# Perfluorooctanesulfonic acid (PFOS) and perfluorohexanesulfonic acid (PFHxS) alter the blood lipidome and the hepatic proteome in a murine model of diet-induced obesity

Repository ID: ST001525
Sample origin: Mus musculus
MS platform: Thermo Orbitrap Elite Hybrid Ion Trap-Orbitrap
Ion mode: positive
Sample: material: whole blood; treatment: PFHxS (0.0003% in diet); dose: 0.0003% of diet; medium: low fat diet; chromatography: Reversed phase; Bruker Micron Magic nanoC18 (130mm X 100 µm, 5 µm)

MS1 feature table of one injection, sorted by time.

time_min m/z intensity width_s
43.89 354.732 3.1e3 95
43.89 619.134 3.0e3 27
43.89 672.170 2.9e3 28
43.89 354.602 2.8e3 14
43.89 428.475 2.6e3 52
43.89 354.590 2.6e3 14
43.89 927.267 2.5e3 60
43.89 428.548 2.5e3 35
43.89 570.546 2.2e3 18
43.89 354.617 2.2e3 25
43.89 1148.324 2.2e3 95
43.89 641.069 2.1e3 36
43.89 726.211 2.1e3 18
43.89 538.143 2.1e3 25
43.89 632.189 2.0e3 46
43.89 428.454 2.0e3 22
43.89 355.341 2.0e3 15
43.89 470.118 1.9e3 11
43.89 715.087 1.9e3 28
43.89 513.143 1.8e3 39
43.89 853.248 1.8e3 36
43.89 429.677 1.8e3 66
43.89 1221.345 1.7e3 35
43.89 519.102 1.7e3 100
43.89 367.376 1.5e3 38
43.89 641.633 1.5e3 19
43.89 1098.236 1.4e3 18
43.89 458.970 1.4e3 12
43.95 411.097 3.0e3 20
43.95 860.164 2.2e3 59
44.05 355.432 2.8e3 57
44.05 429.739 1.9e3 59
44.05 429.732 1.7e3 21
44.05 553.018 1.7e3 33
44.05 1228.299 1.2e3 35
44.05 428.437 8.7e2 29
44.12 629.194 1.6e4 31
44.12 483.132 1.5e4 29
44.12 690.157 1.3e4 38
44.12 545.096 1.0e4 52
44.12 638.144 6.6e3 76
44.12 354.651 4.0e3 50
44.12 355.406 3.0e3 77
44.12 433.047 2.9e3 70
44.12 1225.298 2.8e3 31
44.12 355.422 2.8e3 50
44.12 354.792 2.5e3 30
44.12 582.102 2.4e3 135
44.12 384.987 2.4e3 66
44.12 429.646 2.4e3 30
44.12 355.594 2.1e3 44
44.12 1264.324 2.1e3 118
44.12 876.179 2.1e3 60
44.12 355.577 2.0e3 56
44.12 604.157 1.9e3 98
44.12 376.094 1.9e3 69
44.12 802.161 1.9e3 35
44.12 745.190 1.9e3 76
44.12 567.050 1.9e3 23
44.12 429.774 1.8e3 27
44.12 428.668 1.7e3 31
44.12 355.654 1.7e3 24
44.12 647.182 1.5e3 25
44.12 1155.278 1.5e3 35
44.12 428.602 1.4e3 36
44.19 397.274 6.2e3 22
44.19 411.133 3.9e3 33
44.19 355.545 3.3e3 48
44.19 355.599 3.2e3 81
44.19 429.790 2.7e3 24
44.19 859.163 2.7e3 72
44.19 354.725 2.6e3 48
44.19 355.436 2.5e3 33
44.19 428.739 2.5e3 50
44.19 355.558 2.4e3 52
44.19 361.032 2.2e3 41
44.19 754.173 2.1e3 36
44.19 429.573 2.0e3 49
44.19 429.558 2.0e3 27
44.19 355.638 2.0e3 54
44.19 399.039 1.9e3 47
44.19 428.388 1.7e3 35
44.19 620.097 1.7e3 38
44.19 705.209 1.5e3 24
44.19 473.024 1.3e3 31
44.25 355.451 2.2e3 25
44.25 429.596 1.8e3 37
44.31 354.691 2.3e3 50
44.35 363.250 8.8e3 19
44.35 354.656 3.2e3 67
44.35 355.498 2.7e3 58
44.35 355.534 1.8e3 11
44.35 428.555 1.6e3 24
44.43 630.189 1.4e4 13
44.43 449.113 1.4e4 15
44.43 360.062 1.4e4 20
44.43 389.112 1.3e4 15
44.43 354.677 6.9e3 15
44.43 355.427 5.0e3 15
44.43 354.720 4.6e3 20
44.43 354.778 4.4e3 15
44.43 355.488 4.0e3 53
44.43 355.505 4.0e3 17
44.43 649.124 3.9e3 15
44.43 355.460 3.9e3 24
44.43 355.541 3.7e3 13
44.43 354.796 3.6e3 33
44.43 355.322 3.6e3 32
44.43 429.617 3.5e3 13
44.43 355.389 3.4e3 62
44.43 354.700 3.3e3 48
44.43 355.418 3.3e3 37
44.43 355.355 3.2e3 17
44.43 355.372 3.2e3 31
44.43 355.440 3.2e3 37
44.43 355.523 3.1e3 25
44.43 355.586 3.0e3 13
44.43 435.086 2.7e3 46
44.43 354.591 2.6e3 17
44.43 429.449 2.6e3 64
44.43 354.749 2.6e3 35
44.43 354.754 2.6e3 45
44.43 429.566 2.6e3 27
44.43 355.622 2.5e3 13
44.43 355.676 2.5e3 13
44.43 875.179 2.4e3 184
44.43 429.608 2.3e3 24
44.43 354.549 2.2e3 50
44.43 429.435 2.0e3 46
44.43 429.689 1.9e3 77
44.43 428.486 1.8e3 32
44.43 355.613 1.8e3 38
44.43 428.532 1.7e3 56
44.43 356.440 1.6e3 15
44.50 360.067 5.2e3 17
44.50 355.493 4.4e3 13
44.50 354.645 4.3e3 15
44.50 354.768 4.1e3 20
44.50 355.512 3.8e3 60
44.50 354.684 3.7e3 36
44.50 355.365 3.4e3 13
44.50 354.668 3.2e3 24
44.50 355.378 3.0e3 54
44.50 354.631 3.0e3 28
44.50 354.785 2.8e3 44
44.50 354.600 2.3e3 35
44.50 355.630 2.2e3 62
44.50 354.703 2.2e3 101
44.50 355.550 2.2e3 15
44.50 428.576 1.9e3 24
44.50 428.683 1.8e3 31
44.50 354.562 1.8e3 22
44.50 354.477 1.8e3 11
44.50 429.726 1.7e3 17
44.50 354.568 1.6e3 29
44.56 428.593 1.7e3 32
44.56 355.567 1.6e3 60
44.59 428.501 1.6e3 25
44.59 354.618 1.6e3 21
44.65 789.618 3.0e3 35
44.65 551.520 2.9e3 25
44.65 732.552 2.1e3 41
44.65 631.565 2.1e3 27
44.65 1082.258 1.7e3 29
44.65 467.373 1.6e3 40
44.65 429.699 1.4e3 36
44.65 769.150 1.3e3 23
44.72 527.158 1.3e4 33
44.72 735.571 2.7e3 37
44.72 1147.325 2.1e3 33
44.77 429.711 1.9e3 21
44.77 467.156 1.5e3 19
44.77 457.120 1.4e3 24
44.90 783.185 4.0e3 37
44.90 810.599 2.0e3 42
44.90 987.210 1.9e3 27
44.97 483.133 1.5e4 35
44.97 469.117 1.1e4 31
44.97 593.595 4.4e3 42
44.97 914.192 4.1e3 42
44.97 413.267 2.5e3 25
44.97 763.592 2.2e3 33
44.97 367.336 2.1e3 31
44.97 746.603 2.0e3 49
44.97 563.144 1.8e3 31
44.97 916.191 1.7e3 40
44.97 694.153 1.6e3 31
44.97 578.156 1.2e3 19
45.04 693.115 6.9e3 40
45.04 579.533 2.5e3 33
45.04 647.182 2.2e3 27
45.04 876.179 2.0e3 44
45.04 1009.239 1.8e3 31
45.04 778.230 1.7e3 33
45.04 384.950 1.6e3 46
45.11 908.237 5.0e3 44
45.11 381.298 4.9e3 19
45.11 788.615 4.6e3 46
45.11 462.948 3.7e3 88
45.11 354.347 3.4e3 36
